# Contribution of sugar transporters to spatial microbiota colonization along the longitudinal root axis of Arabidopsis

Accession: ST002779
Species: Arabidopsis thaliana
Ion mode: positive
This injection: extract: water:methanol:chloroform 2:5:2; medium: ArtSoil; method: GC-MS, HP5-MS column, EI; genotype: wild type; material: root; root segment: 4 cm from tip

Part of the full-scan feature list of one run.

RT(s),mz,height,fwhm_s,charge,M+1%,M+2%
512,133.017,5.6e5,1,-,-,-
512,211.006,4.7e5,1,-,-,-
512,192.994,4.6e5,1,-,-,-
512,133.048,4.4e5,1,-,-,-
512,75.036,2.9e5,1,-,-,-
512,151.037,2.8e5,1,1,10,-
512,131.038,2.6e5,1,1,15,-
512,135.000,2.0e5,1,-,-,-
512,227.042,1.5e5,1,-,-,-
512,208.038,1.5e5,1,-,-,-
512,115.006,1.5e5,1,1,14,-
512,189.027,1.4e5,1,-,-,-
512,209.030,1.4e5,1,-,-,-
512,180.960,1.1e5,1,1,13,-
512,298.069,1.1e5,1,-,-,-
512,221.089,1.1e5,1,-,-,-
512,192.006,1.1e5,1,-,-,-
512,269.029,1.1e5,1,1,22,12
512,267.013,9.4e4,1,1,25,-
512,195.000,8.9e4,1,1,15,-
512,193.994,8.6e4,1,-,-,-
512,119.000,8.1e4,1,-,-,-
512,134.016,7.8e4,1,-,-,-
512,212.006,7.0e4,1,-,-,-
512,136.980,6.7e4,1,-,-,-
512,134.047,6.5e4,1,-,-,-
512,255.012,5.8e4,1,1,21,13
512,120.988,5.8e4,1,-,-,-
512,102.970,5.8e4,1,-,-,-
512,252.997,5.3e4,1,1,23,-
512,61.014,5.0e4,1,-,-,-
512,77.017,4.8e4,1,-,-,-
512,176.998,4.6e4,1,-,-,-
512,164.972,4.5e4,1,-,-,-
512,103.002,4.4e4,1,-,-,-
512,313.092,4.4e4,1,-,-,-
512,178.980,4.3e4,1,-,-,-
512,72.040,4.2e4,1,-,-,-
512,182.971,3.8e4,1,1,14,9
512,213.003,3.7e4,1,-,-,-
512,162.973,3.5e4,1,-,-,-
512,104.984,3.2e4,1,-,-,-
512,105.018,3.0e4,1,-,-,-
512,190.027,2.9e4,1,-,-,-
512,135.998,2.6e4,2,-,-,-
512,222.089,2.5e4,1,-,-,-
512,153.017,2.5e4,1,-,-,-
512,210.027,2.5e4,1,-,-,-
512,166.967,2.3e4,1,-,-,-
512,196.991,2.3e4,1,-,-,-
534,174.115,8.5e4,1,1,18,7
534,149.057,2.5e4,2,-,-,-
535,147.068,1.9e5,2,1,15,-
538,341.024,9.0e5,1,1,34,23
538,429.095,4.8e5,1,1,41,29
538,73.048,4.0e5,1,1,8,-
538,324.991,2.5e5,1,1,30,21
538,207.035,2.6e4,1,-,-,-
541,140.034,1.2e5,1,1,4,-
541,151.062,6.9e4,1,1,11,1
541,200.074,5.8e4,1,1,12,4
541,82.066,4.9e4,1,-,-,-
541,77.023,4.5e4,2,-,-,-
541,281.132,2.8e4,1,1,16,5
550,73.048,1.1e5,2,1,9,-
550,189.078,5.1e4,1,1,18,9
550,292.137,4.2e4,1,1,27,13
555,245.068,2.8e4,1,1,20,10
563,73.049,5.8e4,2,-,-,-
563,117.038,5.1e4,1,1,10,5
563,215.149,4.4e4,1,1,17,5
563,97.103,8.8e4,1,1,8,-
563,127.114,8.2e4,1,1,13,-
563,145.124,6.3e4,1,1,10,-
563,115.113,4.9e4,1,1,8,-
563,69.071,4.8e4,1,1,11,-
569,204.126,2.3e5,1,1,18,8
569,73.048,1.5e5,1,1,9,-
569,218.105,1.2e5,1,1,19,8
569,116.054,2.4e4,1,-,-,-
569,188.094,3.6e4,1,-,-,-
569,100.059,2.5e4,1,-,-,-
586,73.048,1.5e5,1,1,9,-
586,219.115,8.0e4,1,1,22,9
586,218.137,6.4e4,1,-,-,-
586,291.153,3.7e4,1,-,-,-
586,117.074,3.1e4,1,-,-,-
586,292.158,2.6e4,1,-,-,-
587,101.066,2.8e4,1,1,11,8
592,73.048,7.8e4,2,1,9,-
592,281.054,3.0e4,1,1,30,16
593,221.087,8.5e4,1,1,21,11
605,73.048,8.0e4,2,-,-,-
605,160.081,3.7e4,2,1,14,5
646,281.054,8.6e5,2,1,29,18
646,326.969,4.1e5,2,1,31,21
646,415.039,2.9e5,2,1,40,29
646,503.111,2.6e5,2,1,50,36
646,341.020,1.7e5,2,1,33,23
646,399.008,1.2e5,2,1,39,28
